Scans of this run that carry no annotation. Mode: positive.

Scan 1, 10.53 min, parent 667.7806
123.0407 (6), 181.0817 (6), 193.0812 (4), 195.0972 (3), 197.0754 (3), 237.1070 (3), 255.1174 (3), 329.1526 (3), 467.3038 (3), 667.7805 (100)

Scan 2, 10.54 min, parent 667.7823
123.0407 (7), 181.0820 (3), 195.0976 (3), 197.0762 (3), 209.0766 (2), 237.1083 (3), 329.1547 (4), 505.3361 (2), 621.4138 (3), 667.7795 (100)

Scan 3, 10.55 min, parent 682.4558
123.0410 (6), 137.0560 (2), 181.0816 (3), 193.0821 (3), 197.0761 (3), 211.0932 (2), 237.1072 (2), 255.1181 (3), 329.1536 (3), 682.4555 (100)

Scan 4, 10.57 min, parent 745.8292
123.0408 (4), 137.0566 (2), 181.0832 (2), 197.0770 (2), 223.0924 (2), 237.1079 (2), 255.1211 (2), 329.1558 (3), 743.6118 (2), 745.8290 (100)

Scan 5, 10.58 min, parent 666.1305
123.0409 (89), 197.0763 (65), 255.1180 (63), 389.2478 (82), 409.2614 (100), 438.2837 (63), 447.2864 (71), 505.3307 (75), 525.3475 (63), 621.4067 (64)

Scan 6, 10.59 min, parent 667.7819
123.0405 (2), 380.2408 (2), 389.2463 (2), 409.2635 (2), 438.2829 (2), 447.2874 (2), 505.3297 (2), 563.3693 (2), 621.4103 (2), 667.7811 (100)

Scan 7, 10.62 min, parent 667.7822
123.0403 (3), 380.2408 (2), 389.2495 (2), 409.2640 (3), 438.2821 (2), 447.2899 (3), 496.3224 (2), 505.3301 (2), 563.3705 (2), 667.7820 (100)

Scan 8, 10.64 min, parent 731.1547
123.0409 (3), 137.0576 (2), 181.0833 (2), 197.0782 (2), 255.1165 (2), 329.1530 (2), 369.1871 (2), 729.5961 (2), 729.6283 (2), 731.1545 (100)

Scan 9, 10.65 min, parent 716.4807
123.0406 (5), 137.0558 (3), 181.0820 (3), 193.0812 (2), 197.0769 (4), 209.0772 (2), 255.1181 (3), 329.1556 (2), 713.5908 (2), 716.4786 (100)

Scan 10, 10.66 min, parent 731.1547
123.0395 (4), 137.0562 (4), 181.0818 (3), 195.0986 (2), 197.0763 (4), 329.1567 (3), 369.1868 (2), 415.1905 (2), 729.6279 (2), 731.1541 (100)

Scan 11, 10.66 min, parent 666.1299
123.0412 (100), 137.0573 (53), 181.0824 (45), 193.0812 (57), 195.0987 (45), 197.0779 (55), 255.1186 (69), 329.1530 (58), 447.2898 (61), 467.3060 (52)

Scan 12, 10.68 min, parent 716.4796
123.0408 (4), 181.0826 (2), 197.0762 (4), 209.0774 (3), 211.0918 (2), 237.1089 (3), 255.1185 (2), 329.1552 (3), 713.5998 (2), 716.4792 (100)

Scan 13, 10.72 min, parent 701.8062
123.0396 (5), 137.0557 (3), 181.0830 (4), 197.0767 (4), 209.0786 (3), 255.1188 (4), 267.1182 (3), 329.1541 (5), 699.5906 (4), 701.8039 (100)

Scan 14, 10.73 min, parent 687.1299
123.0404 (6), 137.0564 (3), 181.0833 (3), 195.0981 (3), 197.0763 (3), 329.1547 (5), 438.2851 (3), 685.4292 (4), 685.5692 (4), 687.1288 (100)

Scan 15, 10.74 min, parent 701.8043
123.0407 (4), 137.0564 (3), 181.0830 (3), 197.0766 (4), 209.0755 (3), 255.1186 (5), 329.1519 (2), 369.1821 (2), 699.5827 (4), 701.8038 (100)

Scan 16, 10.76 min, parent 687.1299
123.0410 (3), 197.0764 (2), 329.1540 (3), 409.2631 (2), 447.2889 (2), 621.4111 (2), 679.4543 (2), 685.4354 (2), 685.5622 (2), 687.1279 (100)

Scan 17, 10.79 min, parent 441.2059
123.0412 (100), 181.0821 (44), 183.0615 (34), 193.0817 (36), 197.0770 (40), 209.0765 (44), 237.1086 (50), 251.1233 (37), 255.1178 (49), 439.2239 (50)

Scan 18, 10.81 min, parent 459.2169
123.0408 (100), 137.0553 (50), 181.0823 (67), 193.0813 (38), 195.0982 (43), 197.0771 (67), 237.1079 (37), 251.1239 (36), 255.1197 (89), 269.1349 (35)

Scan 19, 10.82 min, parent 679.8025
117.0907 (42), 123.0407 (52), 351.2223 (47), 380.2399 (44), 389.2468 (47), 409.2622 (100), 438.2857 (71), 447.2901 (52), 467.3059 (71), 496.3267 (78)

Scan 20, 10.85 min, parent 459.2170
123.0408 (100), 137.0561 (27), 181.0811 (52), 183.0625 (58), 193.0803 (28), 197.0773 (55), 237.1086 (28), 255.1189 (55), 269.1323 (35), 457.3434 (25)

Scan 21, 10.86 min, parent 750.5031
123.0401 (3), 181.0822 (2), 195.0993 (2), 197.0778 (3), 223.0926 (2), 255.1194 (2), 329.1569 (3), 369.1857 (2), 446.2772 (2), 750.5016 (100)

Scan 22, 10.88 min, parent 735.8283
123.0411 (3), 137.0569 (2), 181.0828 (3), 197.0783 (2), 209.0766 (2), 329.1551 (2), 403.1914 (2), 482.3132 (2), 687.4653 (2), 735.8264 (100)

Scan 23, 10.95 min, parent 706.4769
123.0416 (4), 137.0569 (3), 181.0823 (3), 197.0793 (3), 255.1191 (2), 329.1548 (3), 380.2426 (2), 467.3026 (2), 496.3241 (2), 706.4767 (100)

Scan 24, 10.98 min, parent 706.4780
123.0407 (2), 137.0561 (2), 197.0786 (2), 329.1544 (2), 389.2482 (2), 409.2638 (2), 438.2880 (2), 447.2928 (2), 467.3044 (2), 706.4771 (100)

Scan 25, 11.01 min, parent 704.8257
123.0415 (63), 329.1567 (71), 380.2433 (71), 389.2504 (63), 409.2632 (62), 438.2874 (100), 447.2886 (85), 467.3032 (92), 496.3272 (88), 679.4548 (70)

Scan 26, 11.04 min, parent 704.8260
255.1186 (61), 329.1553 (68), 380.2418 (65), 409.7673 (63), 438.2852 (75), 447.2875 (93), 467.3044 (90), 496.3262 (100), 621.4167 (60), 679.4552 (73)

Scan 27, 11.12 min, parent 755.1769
123.0412 (4), 137.0562 (3), 181.0821 (2), 197.0796 (2), 223.0898 (2), 251.1274 (2), 706.1506 (2), 706.4783 (2), 706.8167 (2), 755.1780 (100)

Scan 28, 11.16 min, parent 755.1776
123.0419 (4), 137.0566 (3), 181.0843 (3), 195.0983 (2), 197.0785 (3), 209.0793 (2), 211.0926 (3), 237.1087 (3), 255.1176 (2), 755.1774 (100)

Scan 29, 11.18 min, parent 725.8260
123.0419 (5), 137.0583 (2), 181.0829 (2), 209.0779 (2), 255.1215 (2), 329.1567 (2), 467.3092 (2), 685.4324 (9), 686.4357 (4), 725.8259 (100)

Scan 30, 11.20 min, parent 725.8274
123.0412 (2), 389.2521 (2), 409.2659 (2), 438.2855 (2), 447.2920 (2), 496.3298 (2), 525.3488 (2), 685.4314 (7), 686.4393 (3), 725.8272 (100)

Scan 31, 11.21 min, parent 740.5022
123.0419 (4), 137.0560 (3), 181.0822 (2), 197.0779 (4), 253.1060 (3), 255.1196 (2), 329.1584 (2), 369.1856 (2), 737.4963 (2), 740.5020 (100)

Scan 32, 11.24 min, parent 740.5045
123.0419 (6), 137.0573 (3), 181.0846 (3), 195.1002 (2), 197.0768 (4), 209.0791 (3), 211.0934 (3), 255.1221 (3), 329.1566 (3), 740.5032 (100)

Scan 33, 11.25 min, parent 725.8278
123.0420 (1), 380.2450 (2), 409.2646 (1), 438.2872 (2), 467.3055 (2), 496.3279 (2), 505.3346 (1), 525.3478 (1), 685.4337 (2), 725.8278 (100)

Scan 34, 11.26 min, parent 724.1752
123.0419 (55), 380.2429 (49), 409.2669 (56), 438.2844 (81), 447.2917 (57), 467.3069 (93), 496.3268 (67), 679.4561 (47), 685.4313 (100), 686.4376 (55)

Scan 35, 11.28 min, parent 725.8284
123.0413 (1), 380.2460 (1), 409.2653 (2), 438.2863 (2), 447.2922 (1), 467.3060 (1), 496.3303 (2), 685.4342 (2), 686.4361 (1), 725.8276 (100)

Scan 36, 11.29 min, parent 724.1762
123.0414 (83), 409.2673 (59), 438.2870 (73), 447.2927 (60), 467.3081 (63), 496.3301 (60), 525.3510 (53), 621.4205 (58), 679.4585 (52), 685.4356 (100)

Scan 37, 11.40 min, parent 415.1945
123.0418 (100), 137.0580 (34), 179.0689 (20), 183.0608 (24), 197.0788 (35), 207.0987 (25), 209.0791 (47), 223.0939 (21), 255.1213 (44), 267.1210 (21)

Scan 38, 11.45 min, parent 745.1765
123.0418 (3), 137.0578 (2), 181.0847 (2), 255.1191 (2), 329.1566 (3), 409.2637 (2), 438.2879 (2), 447.2877 (2), 467.3109 (2), 745.1750 (100)

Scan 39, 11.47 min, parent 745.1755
123.0416 (2), 181.0826 (2), 255.1212 (2), 329.1554 (1), 389.2488 (2), 409.2681 (2), 438.2831 (2), 467.3093 (3), 496.3321 (2), 745.1766 (100)

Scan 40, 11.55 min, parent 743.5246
123.0426 (70), 380.2483 (74), 409.2680 (86), 438.2871 (100), 447.2951 (73), 467.3096 (94), 467.8086 (83), 496.3285 (83), 554.3738 (76), 737.5054 (77)

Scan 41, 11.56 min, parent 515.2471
123.0421 (100), 137.0577 (28), 181.0837 (59), 195.0985 (38), 197.0793 (46), 209.0792 (36), 211.0955 (29), 237.1099 (29), 255.1210 (47), 267.1205 (28)

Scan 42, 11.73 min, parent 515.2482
123.0418 (100), 137.0565 (34), 181.0842 (46), 193.0829 (30), 195.1009 (32), 197.0790 (53), 209.0791 (42), 223.0939 (29), 255.1213 (34), 513.2640 (37)

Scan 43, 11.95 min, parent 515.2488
123.0418 (100), 137.0580 (57), 181.0842 (73), 195.1016 (41), 197.0788 (52), 209.0792 (51), 237.1104 (60), 255.1215 (70), 256.2648 (37), 311.1479 (31)

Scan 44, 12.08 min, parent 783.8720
123.0425 (2), 137.0573 (2), 181.0836 (2), 197.0807 (1), 255.1209 (1), 267.1204 (2), 409.2684 (1), 467.3068 (2), 496.3268 (2), 783.8727 (100)

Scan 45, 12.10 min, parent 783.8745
123.0425 (2), 137.0588 (2), 197.0792 (2), 209.0780 (1), 223.0934 (2), 255.1237 (1), 467.3071 (2), 496.3366 (2), 525.3558 (1), 783.8739 (100)

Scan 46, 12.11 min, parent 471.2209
123.0429 (100), 137.0576 (42), 181.0842 (52), 195.0996 (35), 197.0786 (37), 209.0786 (65), 223.0944 (41), 237.1105 (36), 255.1193 (33), 267.1219 (36)

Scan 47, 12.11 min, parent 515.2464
123.0424 (100), 137.0585 (36), 181.0843 (51), 195.1002 (42), 197.0795 (39), 209.0793 (32), 223.0939 (27), 255.1217 (47), 256.2625 (30), 267.1206 (28)

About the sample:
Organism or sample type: Mus musculus
Acquired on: maXis
Preparation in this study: Fecal samples extracted with methanol; C18 reversed-phase UHPLC, Bruker maXis Impact, positive polarity LC-MS/MS.
Method: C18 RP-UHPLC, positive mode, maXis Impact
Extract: methanol
Material: feces
Project: SEED Mouse Fecal
Repository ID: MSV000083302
